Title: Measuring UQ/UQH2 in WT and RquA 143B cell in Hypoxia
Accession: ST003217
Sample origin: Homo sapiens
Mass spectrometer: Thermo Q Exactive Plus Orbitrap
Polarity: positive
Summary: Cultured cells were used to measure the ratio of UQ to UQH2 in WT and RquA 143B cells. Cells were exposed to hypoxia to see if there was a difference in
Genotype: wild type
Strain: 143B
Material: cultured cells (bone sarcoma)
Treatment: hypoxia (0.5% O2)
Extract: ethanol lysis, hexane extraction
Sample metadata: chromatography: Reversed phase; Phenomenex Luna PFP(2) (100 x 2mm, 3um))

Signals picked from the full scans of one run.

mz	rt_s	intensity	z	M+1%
805.593	244	1.4e5	-	-
605.536	244	4.1e4	-	-
891.712	244	6.5e4	1	53
642.653	244	6.8e4	-	-
646.627	244	4.6e4	-	-
776.603	245	1.4e5	-	-
627.618	245	9.0e4	-	-
609.581	245	6.1e4	-	-
861.667	245	6.1e4	-	-
807.579	245	1.0e5	-	-
801.634	245	8.5e4	-	-
750.546	245	7.7e4	-	-
891.698	245	5.6e4	-	-
639.630	245	3.8e4	-	-
726.534	245	5.8e4	-	-
845.671	245	4.5e4	-	-
777.550	245	4.8e4	-	-
851.662	246	3.8e4	-	-
765.512	246	1.5e5	-	-
631.364	246	4.7e4	-	-
726.516	246	4.1e4	-	-
648.388	246	1.5e5	1	44
678.501	246	5.4e4	-	-
994.716	247	4.4e4	1	69
849.686	247	8.8e4	-	-
606.550	247	5.2e4	1	57
801.626	247	6.7e4	-	-
934.643	247	5.2e4	1	52
926.658	247	4.0e4	-	-
605.538	247	3.7e4	-	-
601.612	247	1.6e5	-	-
889.699	247	5.8e4	-	-
603.526	247	3.9e4	-	-
678.488	247	5.4e4	-	-
751.562	248	4.1e4	-	-
629.620	248	1.2e5	-	-
606.617	248	1.1e5	1	35
641.645	248	9.3e4	-	-
740.526	248	5.9e4	-	-
841.660	248	5.2e4	-	-
678.500	248	5.7e4	-	-
825.667	248	9.2e4	-	-
882.626	248	4.9e4	-	-
710.595	249	1.5e5	1	47
672.513	249	5.6e4	1	47
962.654	249	1.8e5	1	62
870.541	249	1.7e5	1	61
945.621	249	1.2e5	1	60
948.636	249	4.4e4	1	61
750.581	249	1.0e5	-	-
602.467	249	6.2e4	-	-
603.453	249	5.2e4	-	-
714.513	249	4.7e4	-	-
740.534	249	4.4e4	1	62
639.634	249	4.0e4	-	-
648.384	249	4.5e4	1	42
960.660	249	4.2e4	-	-
776.556	250	6.2e4	-	-
944.700	250	6.9e4	1	63
603.524	250	3.9e4	-	-
702.557	250	9.3e4	-	-
777.547	250	3.9e4	-	-
807.563	250	4.7e4	-	-
683.502	250	4.2e4	-	-
801.597	250	4.1e4	-	-
629.633	250	9.5e4	-	-
619.620	250	6.3e4	1	32
646.628	250	5.7e4	1	37
634.642	251	1.5e5	1	20
606.630	251	1.1e5	-	-
952.710	251	4.5e4	1	64
658.653	251	1.1e5	-	-
644.630	251	7.2e4	-	-
656.636	251	4.7e4	-	-
664.450	251	9.7e4	1	27
916.601	251	6.6e4	-	-
874.797	251	3.8e4	-	-
910.644	251	1.3e5	1	55
628.490	251	6.4e4	-	-
896.550	251	6.2e4	1	73
915.603	252	1.1e5	-	-
631.364	252	9.8e4	-	-
966.626	252	6.0e4	-	-
776.603	252	4.3e4	-	-
648.386	252	4.1e4	1	49
752.577	252	1.2e5	1	50
624.584	252	4.4e4	-	-
709.533	252	3.7e4	-	-
602.603	252	1.1e5	-	-
627.627	252	1.1e5	-	-
606.615	252	9.6e4	-	-
826.571	252	4.5e4	-	-
972.741	252	4.2e4	-	-
639.634	252	4.1e4	-	-
798.651	253	1.1e5	-	-
648.480	253	4.5e4	2	79
678.488	253	5.6e4	-	-
750.559	253	5.9e4	-	-
730.542	253	5.6e4	-	-
906.575	253	4.0e4	1	69
619.458	253	3.9e4	-	-
603.452	253	9.5e4	-	-
688.447	253	5.6e4	-	-
826.547	253	7.0e4	-	-
856.519	253	6.2e4	1	64
683.402	253	5.0e4	1	46
653.327	253	4.2e4	1	39
962.674	253	1.2e5	1	66
788.904	253	1.1e5	1	62
825.546	253	4.6e4	-	-
950.633	253	9.6e4	1	68
749.423	253	5.8e4	1	50
709.559	253	5.6e4	1	35
967.624	253	4.6e4	-	-
681.491	253	4.3e4	-	-
637.358	254	6.9e4	1	46
652.450	254	3.9e4	-	-
765.060	254	3.8e4	-	-
680.479	254	7.3e4	-	-
800.611	254	7.3e4	-	-
697.514	254	4.5e4	-	-
736.039	254	3.8e4	-	-
932.623	254	7.9e4	1	68
728.521	254	7.8e4	-	-
781.555	254	7.8e4	-	-
677.499	254	6.0e4	-	-
702.543	254	4.6e4	-	-
915.617	254	4.1e4	-	-
722.588	254	1.3e5	-	-
846.627	254	4.2e4	-	-
741.488	254	1.3e5	1	33
728.531	254	6.6e4	-	-
707.023	254	4.6e4	-	-
816.616	255	4.5e4	-	-
700.573	255	4.1e4	-	-
917.584	255	4.0e4	-	-
901.622	255	1.4e5	1	54
896.664	255	8.6e4	1	58
623.383	255	6.9e4	1	44
693.429	255	4.1e4	1	39
664.542	255	4.2e4	-	-
767.493	255	1.5e5	-	-
827.558	255	6.2e4	-	-
928.634	255	5.2e4	1	47
603.454	256	1.0e5	1	30
603.965	256	8.4e4	2	38
922.668	256	5.5e4	1	53
632.484	256	1.3e5	2	90
727.431	256	9.3e4	-	-
677.480	256	5.3e4	-	-
661.507	256	1.8e5	2	77
927.634	256	8.5e4	-	-
722.585	256	7.7e4	-	-
805.591	256	4.9e4	-	-
624.569	256	4.8e4	-	-
618.619	256	1.5e5	-	-
827.544	256	1.2e5	1	56
664.453	256	9.0e4	-	-
769.596	256	6.8e4	-	-
874.796	256	4.2e4	-	-
627.534	256	1.0e5	-	-
963.636	256	9.0e4	1	39
824.667	256	9.0e4	-	-
800.607	256	7.2e4	-	-
743.576	256	4.1e4	-	-
825.655	256	4.5e4	-	-
656.509	257	1.6e5	1	49
830.549	257	3.8e4	-	-
962.634	257	1.4e5	-	-
788.879	257	9.1e4	-	-
767.582	257	4.5e4	-	-
798.632	257	1.7e5	1	47
803.558	257	1.3e5	-	-
631.515	257	1.1e5	-	-
691.028	257	1.6e5	1	21
739.527	257	1.3e5	1	62
756.536	257	6.3e4	-	-
826.580	257	5.8e4	-	-
819.531	257	4.1e4	-	-
653.440	257	4.1e4	1	38
624.592	257	4.0e4	-	-
727.513	258	1.4e5	-	-
994.716	258	1.4e5	1	59
670.465	258	1.2e5	1	53
954.724	258	9.8e4	1	60
606.615	258	9.1e4	-	-
779.608	258	6.5e4	-	-
659.653	258	5.3e4	-	-
729.516	258	4.8e4	-	-
756.635	258	9.5e4	1	46
839.636	258	4.1e4	-	-
990.666	258	1.7e5	1	67
710.487	258	7.7e4	-	-
749.593	258	9.1e4	-	-
698.447	258	5.6e4	-	-
829.561	258	1.0e5	-	-
781.539	258	8.3e4	-	-
629.540	258	5.3e4	-	-
603.535	258	3.9e4	-	-
946.721	259	5.1e4	1	63
633.495	259	6.9e4	-	-
721.049	259	3.8e4	-	-
618.492	259	3.8e4	-	-
798.652	259	1.2e5	-	-
791.647	259	9.6e4	-	-
767.569	259	7.1e4	-	-
856.574	259	4.6e4	-	-
783.576	259	1.5e5	-	-
695.442	259	1.5e5	-	-
846.625	259	1.2e5	1	50
769.588	259	9.1e4	-	-
943.625	259	8.9e4	1	55
712.466	259	6.4e4	1	55
969.654	259	5.9e4	-	-
801.594	259	5.1e4	-	-
816.678	259	4.4e4	-	-
601.520	259	4.4e4	-	-
791.551	259	4.3e4	-	-
839.606	259	1.5e5	1	64
793.590	259	1.3e5	-	-
850.674	259	8.9e4	1	61
821.625	259	8.6e4	-	-
855.583	259	8.3e4	1	46
625.506	259	6.2e4	-	-
825.672	259	4.9e4	-	-
605.468	259	4.6e4	-	-
849.676	259	4.0e4	-	-
835.624	260	1.7e5	-	-
812.609	260	1.5e5	-	-
788.898	260	8.2e4	1	57
818.593	260	7.4e4	1	51
798.526	260	3.9e4	-	-
815.627	260	1.6e5	-	-
806.618	260	1.5e5	-	-
828.705	260	6.4e4	-	-
749.068	260	1.4e5	-	-
724.503	260	1.6e5	-	-
720.049	260	1.5e5	-	-
701.424	260	1.2e5	1	37
981.707	260	4.4e4	1	81
627.417	260	6.3e4	1	35
777.590	261	1.8e5	2	74
604.460	261	5.0e4	-	-
807.109	261	1.1e5	1	26
757.549	261	4.4e4	-	-
851.681	261	4.1e4	-	-
798.538	261	6.3e4	1	46
612.165	261	1.0e5	1	58
832.658	261	9.9e4	-	-
802.637	261	8.5e4	-	-
836.129	261	6.8e4	-	-
725.553	261	1.7e5	1	46
741.528	261	4.4e4	-	-
779.258	261	3.8e4	-	-
840.637	261	4.7e4	-	-
818.646	262	1.4e5	1	53
711.429	262	4.0e4	-	-
684.543	262	3.9e4	-	-
839.608	262	8.9e4	-	-
849.668	262	4.3e4	-	-
614.463	262	3.8e4	1	42
751.570	262	1.6e5	-	-
821.559	262	5.0e4	-	-
840.627	262	5.9e4	-	-
831.571	262	1.0e5	1	71
788.891	262	9.7e4	-	-
813.672	262	4.9e4	-	-
765.512	262	4.8e4	-	-
813.615	262	4.5e4	-	-
709.541	263	3.8e4	-	-
837.649	263	1.0e5	-	-
857.593	263	9.2e4	1	55
825.649	263	4.6e4	-	-
617.637	263	5.6e4	-	-
623.384	263	4.4e4	1	42
813.577	263	4.4e4	-	-
701.411	263	3.8e4	-	-
659.543	263	4.9e4	1	41
819.636	263	4.3e4	-	-
798.651	264	9.4e4	-	-
830.542	264	3.7e4	-	-
606.631	264	9.0e4	-	-
638.628	264	8.8e4	-	-
627.628	264	8.5e4	-	-
795.601	264	7.1e4	-	-
865.151	264	5.6e4	2	110
798.528	264	4.6e4	1	61
656.637	264	4.4e4	-	-
617.628	264	6.6e4	-	-
893.681	264	4.6e4	1	80
894.170	264	4.1e4	2	89
710.450	264	4.7e4	-	-
837.631	265	7.6e4	-	-
609.584	265	6.9e4	-	-
804.580	265	5.1e4	-	-
737.618	265	4.3e4	-	-
647.420	265	1.3e5	1	47
659.653	265	4.2e4	-	-
776.601	265	5.0e4	-	-
677.421	265	4.7e4	-	-
649.397	265	1.5e5	1	41
694.452	265	6.6e4	-	-
695.456	265	4.8e4	1	43
608.576	266	1.2e5	-	-
874.796	266	4.9e4	-	-
872.779	266	3.8e4	-	-
686.182	266	5.2e4	1	66
764.520	266	1.1e5	-	-
653.548	266	8.2e4	1	54
681.489	266	3.8e4	-	-
855.756	266	6.5e4	-	-
655.567	266	8.2e4	-	-
711.551	266	7.5e4	-	-
739.843	266	5.1e4	-	-
669.541	266	4.4e4	-	-
635.529	266	9.7e4	-	-
842.606	266	7.1e4	-	-
685.554	266	6.4e4	-	-
868.671	266	5.2e4	-	-
621.545	266	4.4e4	-	-
616.626	267	1.8e5	-	-
801.626	267	1.6e5	-	-
788.871	267	9.1e4	-	-
731.552	267	8.5e4	-	-
876.803	267	7.5e4	-	-
677.497	267	7.3e4	-	-
832.334	267	6.6e4	-	-
872.762	267	5.8e4	-	-
639.634	267	4.8e4	-	-
867.650	267	9.3e4	-	-
658.650	267	8.8e4	-	-
750.606	267	8.3e4	-	-
831.561	267	7.7e4	-	-
639.514	267	7.0e4	-	-
827.585	267	5.2e4	-	-
700.576	267	4.7e4	-	-
623.620	267	1.6e5	-	-
972.739	267	1.5e5	-	-
606.615	267	1.4e5	-	-
874.647	267	1.3e5	-	-
687.607	267	1.2e5	-	-
609.325	267	1.2e5	1	35
869.669	267	1.1e5	-	-
737.554	267	1.1e5	-	-
678.505	267	1.1e5	-	-
688.619	267	1.1e5	-	-
874.784	267	8.3e4	-	-
615.406	267	8.3e4	-	-
672.593	267	7.0e4	-	-
971.712	267	5.9e4	-	-
607.489	267	5.6e4	-	-
657.634	267	5.3e4	-	-
871.634	267	5.3e4	-	-
857.585	267	5.2e4	-	-
895.717	267	1.1e5	-	-
897.725	267	9.2e4	-	-
701.416	267	6.0e4	-	-
860.671	267	1.5e5	-	-
841.636	267	1.5e5	-	-
637.482	267	7.6e4	-	-
607.562	267	5.0e4	-	-
760.872	267	1.1e5	-	-
866.664	267	1.1e5	-	-
968.713	267	1.0e5	-	-
788.906	267	9.6e4	-	-
870.663	267	9.6e4	-	-
638.620	267	8.3e4	1	62
627.615	267	7.7e4	-	-
673.591	267	3.8e4	-	-
891.701	267	1.2e5	-	-
726.556	267	8.7e4	-	-
982.720	267	5.4e4	-	-
638.476	267	4.0e4	-	-
605.538	267	1.6e5	-	-
842.614	267	8.9e4	-	-
831.570	267	8.1e4	-	-
714.519	267	7.3e4	-	-
732.826	267	7.0e4	-	-
946.715	267	6.0e4	-	-
636.632	267	5.0e4	-	-
738.513	268	1.3e5	-	-
724.554	268	9.3e4	-	-
976.752	268	8.8e4	-	-
727.564	268	8.5e4	-	-
879.725	268	8.3e4	-	-
656.634	268	7.8e4	-	-
639.388	268	5.5e4	-	-
672.600	268	5.0e4	-	-
616.406	268	4.9e4	-	-
889.688	268	9.3e4	-	-
606.554	268	1.8e5	-	-
702.546	268	1.6e5	-	-
602.612	268	9.9e4	-	-
827.597	268	8.2e4	-	-
948.746	268	7.7e4	-	-
956.735	268	1.3e5	-	-
828.663	268	1.1e5	1	59
866.677	268	1.1e5	-	-
678.517	268	1.0e5	-	-
657.518	268	9.8e4	-	-
